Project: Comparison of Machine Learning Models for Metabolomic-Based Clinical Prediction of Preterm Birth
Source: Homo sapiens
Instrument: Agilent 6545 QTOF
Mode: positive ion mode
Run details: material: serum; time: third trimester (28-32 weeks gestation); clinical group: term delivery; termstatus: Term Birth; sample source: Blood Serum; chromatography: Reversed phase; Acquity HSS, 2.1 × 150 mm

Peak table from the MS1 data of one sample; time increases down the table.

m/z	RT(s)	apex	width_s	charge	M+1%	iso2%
188.098	144	3.2e2	3	-	-	-
111.091	145	3.5e2	3	-	-	-
101.001	145	3.5e2	3	-	-	-
130.086	145	5.2e2	4	-	-	-
152.069	145	4.8e2	6	-	-	-
168.063	145	4.1e2	5	-	-	-
306.150	145	2.7e2	3	-	-	-
163.034	146	5.7e2	5	-	-	-
169.047	146	7.2e2	6	-	-	-
69.495	146	3.7e2	18	-	-	-
323.157	147	4.4e2	8	-	-	-
140.951	147	3.0e2	6	-	-	-
142.960	147	2.7e2	3	-	-	-
149.059	147	8.5e2	6	-	-	-
91.054	147	5.5e2	5	-	-	-
77.039	148	5.0e2	5	-	-	-
188.068	148	4.6e2	5	-	-	-
93.070	148	3.9e2	3	-	-	-
131.049	148	1.1e3	5	-	-	-
210.050	148	7.3e2	5	-	-	-
250.038	148	3.9e2	3	-	-	-
191.972	149	3.0e2	5	-	-	-
229.068	150	4.3e2	10	-	-	-
161.019	151	3.7e2	7	-	-	-
167.013	152	6.8e2	111	-	-	-
142.961	153	3.3e2	11	-	-	-
92.536	154	4.7e2	4	-	-	-
139.963	154	4.1e2	14	-	-	-
189.043	154	7.7e2	4	-	-	-
199.058	154	7.8e2	5	-	-	-
136.931	155	2.9e2	3	-	-	-
173.081	156	4.4e2	4	-	-	-
90.028	156	3.6e2	3	-	-	-
133.105	157	4.4e2	7	-	-	-
134.118	157	3.4e2	11	-	-	-
101.001	157	3.3e2	11	-	-	-
203.053	157	6.8e2	3	-	-	-
158.118	157	5.6e2	4	-	-	-
183.063	158	6.0e2	12	-	-	-
285.178	158	4.7e2	4	-	-	-
